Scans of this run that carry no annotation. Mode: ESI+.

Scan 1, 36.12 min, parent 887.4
strong (>30%): 591.1 609.1 869.1
medium (5-30%): 607.1 608.1

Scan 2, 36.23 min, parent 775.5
strong (>30%): 775.4
medium (5-30%): 497.3
weak (<5%): 475.5 498.2 519.2

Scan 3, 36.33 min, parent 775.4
strong (>30%): 775.4
medium (5-30%): 497.2
weak (<5%): 498.2 519.2

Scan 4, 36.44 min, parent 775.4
strong (>30%): 775.4
medium (5-30%): 497.2
weak (<5%): 519.2

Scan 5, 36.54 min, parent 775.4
strong (>30%): 775.4
medium (5-30%): 497.3
weak (<5%): 498.2 519.2

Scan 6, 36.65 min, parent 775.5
strong (>30%): 775.4
medium (5-30%): 497.3 519.3
weak (<5%): 498.2

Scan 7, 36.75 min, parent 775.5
strong (>30%): 775.4
medium (5-30%): 497.2
weak (<5%): 498.2 519.2

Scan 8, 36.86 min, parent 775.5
strong (>30%): 775.4
medium (5-30%): 497.2
weak (<5%): 498.3 519.2

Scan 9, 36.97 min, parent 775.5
strong (>30%): 775.4
medium (5-30%): 497.3
weak (<5%): 498.3 519.2

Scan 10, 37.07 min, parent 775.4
strong (>30%): 775.4
medium (5-30%): 497.3
weak (<5%): 498.2 519.2

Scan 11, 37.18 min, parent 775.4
strong (>30%): 775.4
medium (5-30%): 497.2
weak (<5%): 498.1 519.2 520.1

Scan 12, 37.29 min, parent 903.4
strong (>30%): 625.1 885.3
medium (5-30%): 537.3 581.2 607.2
weak (<5%): 538.2 624.0

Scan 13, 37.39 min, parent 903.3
strong (>30%): 537.2 625.0 885.3
medium (5-30%): 538.1 565.1 581.2 607.2 859.3
weak (<5%): 624.0

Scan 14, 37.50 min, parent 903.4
strong (>30%): 625.1 885.2
medium (5-30%): 537.2 538.1 565.1 581.1 607.1 859.3

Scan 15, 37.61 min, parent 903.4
strong (>30%): 537.2 625.1 885.3
medium (5-30%): 538.2 565.1 581.2 607.1 859.3

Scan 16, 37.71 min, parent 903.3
strong (>30%): 625.1 885.3
medium (5-30%): 537.3 565.1 581.2 607.1 624.0 859.3
weak (<5%): 538.2

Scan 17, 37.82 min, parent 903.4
strong (>30%): 537.2 625.1 885.2
medium (5-30%): 538.2 565.1 581.1 624.2 859.3
weak (<5%): 607.2

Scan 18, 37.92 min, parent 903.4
strong (>30%): 537.2 625.1 885.3
medium (5-30%): 565.1 581.2 623.9
weak (<5%): 538.2 607.1

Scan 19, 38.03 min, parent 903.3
strong (>30%): 625.1 885.3
medium (5-30%): 537.2 581.2 607.1 624.1
weak (<5%): 565.2

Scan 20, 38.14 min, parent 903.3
strong (>30%): 625.0 885.3
medium (5-30%): 537.2 565.0 581.2 624.1 859.4
weak (<5%): 607.1

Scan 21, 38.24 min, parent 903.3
strong (>30%): 625.1 885.3
medium (5-30%): 537.2 538.1 565.2 581.1 607.1 624.3 859.4

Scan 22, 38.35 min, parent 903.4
strong (>30%): 625.1 885.3
medium (5-30%): 537.2 538.2 565.1 581.2 607.2 624.1

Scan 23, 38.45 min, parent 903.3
strong (>30%): 625.1 885.2
medium (5-30%): 537.3 565.2 581.1 607.1

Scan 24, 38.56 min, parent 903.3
strong (>30%): 625.1 885.3
medium (5-30%): 537.2 538.1 565.1 581.1 607.2

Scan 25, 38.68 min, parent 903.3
strong (>30%): 625.1 885.3
medium (5-30%): 537.2 565.1 581.1 607.0
weak (<5%): 538.2

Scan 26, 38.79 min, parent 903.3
strong (>30%): 625.1 885.2
medium (5-30%): 537.2 538.2 565.1 581.2 607.2

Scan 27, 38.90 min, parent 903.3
strong (>30%): 625.1 885.3
medium (5-30%): 537.2 565.2 581.2 607.1
weak (<5%): 538.1

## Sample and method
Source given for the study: six distinct collections of cyanobacteria
MS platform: LCQ Classic
Preparation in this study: Cyanobacterial extracts fractionated into nine fractions by polarity; LC-MS/MS on an LCQ Classic.
Fraction: I
Project: Molecular networking as a dereplication strategy-Figure 3
Accession: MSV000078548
